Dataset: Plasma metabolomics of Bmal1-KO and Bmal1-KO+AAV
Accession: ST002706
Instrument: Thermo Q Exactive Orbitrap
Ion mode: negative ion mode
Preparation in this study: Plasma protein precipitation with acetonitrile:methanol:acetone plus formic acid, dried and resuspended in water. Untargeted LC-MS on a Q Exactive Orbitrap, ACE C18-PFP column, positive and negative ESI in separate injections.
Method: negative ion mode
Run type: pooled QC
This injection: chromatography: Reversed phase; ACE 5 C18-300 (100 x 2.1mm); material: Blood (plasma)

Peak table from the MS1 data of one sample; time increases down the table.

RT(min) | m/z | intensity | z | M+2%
0.96 | 116.071 | 4.6e4 | - | -
0.96 | 303.145 | 4.6e4 | - | -
0.96 | 338.113 | 4.4e4 | - | -
0.96 | 278.003 | 4.3e4 | - | -
0.96 | 300.158 | 4.1e4 | - | -
0.96 | 221.055 | 3.9e4 | - | -
0.96 | 341.164 | 3.9e4 | - | -
0.96 | 130.062 | 3.9e4 | - | -
0.96 | 253.029 | 3.4e4 | - | -
0.96 | 343.112 | 2.8e4 | - | -
0.96 | 202.085 | 2.7e4 | - | -
0.96 | 88.040 | 2.7e4 | - | -
0.96 | 347.089 | 2.7e4 | - | -
0.96 | 173.029 | 2.6e4 | - | -
0.96 | 151.040 | 2.6e4 | - | -
0.96 | 174.065 | 2.3e4 | - | -
0.96 | 233.024 | 2.2e4 | - | -
0.96 | 331.136 | 2.2e4 | - | -
0.96 | 222.975 | 2.1e4 | - | -
0.96 | 241.999 | 2.1e4 | - | -
0.96 | 315.050 | 2.0e4 | - | -
0.96 | 207.013 | 1.9e4 | - | -
0.96 | 351.121 | 1.8e4 | - | -
0.97 | 92.928 | 1.2e5 | - | -
0.97 | 115.070 | 1.1e5 | - | -
0.97 | 142.051 | 1.1e5 | 1 | -
0.97 | 250.031 | 8.5e4 | 1 | -
0.97 | 134.078 | 7.8e4 | - | -
0.97 | 243.053 | 3.5e4 | - | -
0.97 | 347.110 | 3.0e4 | - | -
0.97 | 322.139 | 2.8e4 | - | -
0.97 | 161.059 | 2.6e4 | - | -
0.97 | 250.995 | 2.2e4 | - | -
0.97 | 261.023 | 1.9e4 | - | -
0.97 | 117.019 | 4.1e4 | - | -
0.97 | 247.061 | 3.7e4 | - | -
0.97 | 253.010 | 3.4e4 | - | -
0.97 | 337.043 | 3.1e4 | - | -
0.97 | 183.058 | 2.8e4 | - | -
0.97 | 321.069 | 2.7e4 | - | -
0.97 | 245.059 | 2.0e4 | - | -
0.97 | 113.024 | 4.5e4 | - | -
0.97 | 133.992 | 3.3e4 | - | -
0.97 | 217.042 | 3.2e4 | - | -
0.97 | 118.993 | 3.0e4 | - | -
0.97 | 162.982 | 2.8e4 | - | -
0.97 | 123.009 | 2.5e4 | - | -
0.97 | 130.015 | 2.3e4 | - | -
0.97 | 343.994 | 2.1e4 | - | -
0.98 | 312.942 | 2.7e4 | - | -
0.99 | 148.028 | 4.0e4 | - | -
0.99 | 126.031 | 2.2e4 | - | -
0.99 | 150.025 | 1.9e4 | - | -
0.99 | 247.986 | 1.9e4 | - | -
1.00 | 150.983 | 1.4e5 | - | -
1.00 | 256.955 | 5.8e4 | - | -
1.00 | 197.940 | 3.0e4 | - | -
1.01 | 182.057 | 9.0e4 | - | -
1.01 | 94.925 | 5.9e4 | - | -
1.01 | 154.919 | 3.5e4 | - | -
1.01 | 138.020 | 2.1e4 | - | -
1.01 | 206.972 | 1.1e5 | - | -
1.01 | 205.839 | 8.6e4 | - | -
1.01 | 228.960 | 6.6e4 | - | -
1.01 | 257.819 | 4.9e4 | - | -
1.01 | 255.822 | 4.5e4 | - | -
1.01 | 209.833 | 2.8e4 | - | -
1.01 | 119.035 | 2.4e4 | - | -
1.01 | 161.850 | 2.1e4 | - | -
1.02 | 207.836 | 8.0e4 | - | -
1.02 | 127.870 | 1.9e4 | - | -
1.02 | 213.017 | 2.9e4 | - | -
1.03 | 297.869 | 2.5e4 | - | -
1.03 | 170.955 | 2.2e4 | - | -
1.03 | 299.866 | 1.9e4 | - | -
1.04 | 235.926 | 1.1e5 | 1 | -
1.04 | 261.892 | 3.7e4 | - | -
1.04 | 263.889 | 2.4e4 | - | -
1.04 | 281.950 | 2.1e4 | - | -
1.04 | 98.956 | 4.4e4 | - | -
1.04 | 252.997 | 2.3e4 | - | -
1.06 | 164.947 | 9.0e4 | - | -
1.06 | 92.928 | 5.4e4 | - | -
1.06 | 238.932 | 3.2e4 | - | -
1.07 | 154.946 | 2.6e4 | - | -
1.09 | 171.986 | 2.2e4 | - | -
1.10 | 481.056 | 2.0e4 | - | -
1.10 | 273.056 | 1.4e5 | 1 | 9
1.10 | 366.972 | 4.9e4 | - | -
1.10 | 305.004 | 4.7e4 | - | -
1.10 | 341.043 | 3.8e4 | 1 | -
1.10 | 99.008 | 3.7e4 | - | -
1.10 | 535.102 | 2.2e4 | - | -
1.11 | 200.965 | 1.7e5 | - | -
1.11 | 134.028 | 1.7e5 | 1 | 6
1.11 | 351.000 | 7.2e4 | 1 | -
1.11 | 72.008 | 6.4e4 | - | -
1.11 | 557.084 | 6.2e4 | 1 | 20
1.11 | 114.986 | 5.8e4 | 1 | -
1.11 | 346.988 | 4.8e4 | - | -
